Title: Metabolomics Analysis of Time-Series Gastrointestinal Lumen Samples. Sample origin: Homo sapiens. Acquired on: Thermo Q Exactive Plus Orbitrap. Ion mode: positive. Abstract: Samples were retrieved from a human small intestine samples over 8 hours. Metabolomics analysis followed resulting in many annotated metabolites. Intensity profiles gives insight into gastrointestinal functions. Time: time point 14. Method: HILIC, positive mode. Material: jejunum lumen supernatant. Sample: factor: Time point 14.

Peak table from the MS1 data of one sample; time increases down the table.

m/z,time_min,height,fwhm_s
200.1287,6.60,3.1e5,4
248.0925,6.61,1.8e6,3
180.1024,6.61,1.0e6,6
584.3445,6.61,3.6e5,3
214.1010,6.62,8.9e5,21
102.1280,6.62,8.6e5,20
313.1555,6.63,7.0e5,3
170.0817,6.63,3.4e5,4
630.4231,6.63,2.5e5,4
576.3408,6.63,1.3e6,3
598.3228,6.63,4.4e5,3
214.0299,6.63,3.6e5,4
226.1083,6.63,3.5e5,5
167.0741,6.64,8.4e5,3
279.1712,6.64,7.0e5,8
88.1123,6.64,5.7e5,5
229.1187,6.64,2.7e5,3
168.1024,6.65,1.1e6,4
145.1340,6.65,1.0e6,2
152.0571,6.65,7.5e5,3
268.1047,6.65,4.0e5,2
122.0970,6.66,1.1e6,4
252.0346,6.66,3.3e5,3
209.1039,6.67,5.4e5,3
214.1023,6.67,1.0e6,12
146.1180,6.67,9.9e5,3
442.2672,6.67,5.9e5,4
665.3793,6.67,5.1e5,3
101.0793,6.67,4.3e5,8
194.0819,6.68,1.2e6,3
139.1234,6.68,1.2e6,14
308.1727,6.68,5.6e5,2
431.3854,6.68,3.2e5,31
328.2241,6.68,2.6e5,20
237.0878,6.69,2.2e6,4
102.1280,6.69,9.5e5,5
150.1130,6.70,4.2e5,3
354.1412,6.70,2.4e5,4
316.2240,6.71,7.8e5,3
413.2771,6.71,6.4e5,4
435.2590,6.71,3.4e5,5
114.0917,6.72,4.3e5,10
266.1508,6.72,3.4e5,3
118.0654,6.73,2.4e6,8
218.1395,6.73,2.8e5,4
230.1871,6.74,1.0e6,2
122.0967,6.74,8.8e5,3
243.1710,6.74,4.7e5,4
250.1081,6.74,2.4e5,3
171.1133,6.75,1.3e6,3
83.0606,6.75,1.0e6,4
77.0387,6.75,1.7e6,11
102.1280,6.75,1.1e6,3
214.1482,6.75,6.2e5,10
229.1188,6.75,3.6e5,5
259.1483,6.76,6.9e5,24
88.1123,6.77,5.6e5,5
214.1452,6.77,4.9e5,5
302.2083,6.77,4.6e5,2
276.1239,6.77,4.5e5,5
496.3281,6.77,4.2e5,2
265.1555,6.78,1.8e6,3
329.1506,6.78,6.9e5,5
304.1667,6.78,3.8e5,3
83.0606,6.78,8.8e5,7
72.0810,6.78,4.6e5,12
433.1330,6.78,3.0e5,3
456.2089,6.78,2.7e5,3
102.1280,6.79,1.0e6,3
75.1000,6.79,5.6e5,4
450.1773,6.79,4.7e5,2
253.1530,6.79,2.4e5,4
376.2240,6.79,2.3e5,6
118.0866,6.81,2.0e6,3
75.1000,6.81,6.5e5,2
160.1337,6.81,2.7e5,6
679.3852,6.81,3.9e5,3
118.0654,6.82,2.3e6,4
174.1130,6.82,8.2e5,5
368.1612,6.82,4.4e5,3
217.0978,6.82,3.8e5,3
376.1014,6.83,3.8e5,3
216.1234,6.83,2.8e5,3
115.1233,6.84,6.4e5,16
227.1395,6.84,4.1e5,3
101.0793,6.84,3.8e5,7
276.1448,6.84,3.4e5,2
146.1656,6.84,2.4e5,9
214.0309,6.84,4.7e5,4
336.1663,6.84,3.2e5,2
414.1770,6.85,2.0e6,2
369.1191,6.85,1.1e6,3
513.3007,6.85,8.5e5,2
413.1567,6.85,7.9e5,2
384.1664,6.85,4.0e5,2
224.1287,6.85,3.5e5,4
257.1141,6.85,3.3e5,2
511.3759,6.85,3.0e5,2
554.2466,6.85,2.9e5,2
339.1086,6.85,2.7e5,2
383.4005,6.85,2.6e5,2
340.1616,6.85,2.5e5,2
134.0604,6.85,2.4e5,2
118.0655,6.86,2.1e6,5
177.0551,6.86,1.1e6,3
526.2146,6.86,3.7e5,2
178.0503,6.86,2.9e5,3
368.0985,6.86,2.8e5,2
238.0944,6.86,2.8e5,2
199.0639,6.86,2.7e5,3
183.0770,6.86,2.6e5,3
129.1026,6.86,2.4e5,2
338.3428,6.86,2.4e5,6
214.0360,6.86,3.6e5,3
295.1662,6.87,2.0e6,3
256.0824,6.89,8.2e5,3
711.0718,6.89,3.3e5,5
715.0664,6.89,2.9e5,5
313.1556,6.91,6.1e5,3
139.1234,6.91,1.8e6,12
157.0976,6.91,4.1e5,3
300.1564,6.92,1.5e6,3
214.0354,6.92,4.2e5,3
204.1238,6.92,3.8e5,5
511.2849,6.92,2.9e5,2
163.0394,6.92,2.7e5,6
118.0654,6.93,2.0e6,4
345.2143,6.93,1.5e6,2
84.9115,6.93,5.3e5,4
352.1039,6.93,4.7e5,3
244.0928,6.93,4.3e5,2
400.0920,6.93,4.2e5,2
146.1180,6.93,3.5e5,3
227.1395,6.93,2.6e5,3
112.0509,6.93,2.4e5,3
414.1769,6.94,1.8e6,2
88.1123,6.94,5.7e5,8
413.1566,6.94,4.9e5,2
336.1663,6.94,4.6e5,3
400.1616,6.94,4.4e5,2
384.1664,6.94,3.8e5,2
511.3756,6.94,3.1e5,2
301.1402,6.94,2.8e5,2
275.1246,6.94,2.4e5,2
383.4006,6.94,2.4e5,2
251.1397,6.94,2.4e5,3
352.1626,6.95,1.5e6,3
75.1000,6.95,1.1e6,2
416.2517,6.95,4.4e5,2
382.1719,6.95,2.9e5,2
371.1936,6.95,2.8e5,3
238.1080,6.95,2.4e5,4
222.1132,6.95,4.9e5,4
74.0982,6.95,4.4e5,2
657.4348,6.95,3.1e5,2
314.1720,6.95,2.9e5,2
629.4028,6.96,7.7e5,3
432.3121,6.96,5.4e5,2
634.3583,6.96,5.3e5,2
178.0868,6.96,4.4e5,3
450.3229,6.96,3.4e5,3
414.3015,6.96,3.4e5,3
612.3757,6.96,3.0e5,2
431.3854,6.96,2.7e5,7
816.4671,6.96,2.4e5,1
162.1129,6.96,2.4e5,3
118.0654,6.97,2.2e6,11
409.1880,6.97,6.5e5,2
558.2098,6.97,2.8e5,3
146.0605,6.97,2.4e5,3
79.0214,6.97,2.4e5,22
77.0388,6.98,1.5e6,20
102.1280,6.98,1.3e6,13
417.2386,6.98,7.2e5,2
461.2157,6.98,4.9e5,2
257.1252,6.98,4.7e5,3
227.0797,6.98,4.2e5,3
302.1832,6.98,2.7e5,3
469.2656,6.98,2.6e5,2
235.1300,6.98,2.5e5,3
195.1153,6.99,2.4e6,3
194.1089,6.99,8.6e5,2
196.1218,6.99,8.4e5,2
194.0819,6.99,2.5e5,4
279.1075,6.99,2.5e5,3
114.0917,6.99,9.7e5,5
143.0820,6.99,6.1e5,4
149.0602,6.99,3.7e5,3
360.1929,6.99,3.6e5,7
422.2048,6.99,2.7e5,2
173.1308,7.00,2.1e6,2
103.0545,7.00,1.3e6,3
402.2012,7.00,1.1e6,2
127.1251,7.00,9.3e5,2
376.1015,7.00,7.3e5,6
438.2723,7.00,4.8e5,2
359.2299,7.00,4.4e5,2
101.0793,7.00,4.3e5,47
252.1241,7.00,3.5e5,4
302.1509,7.00,3.5e5,3
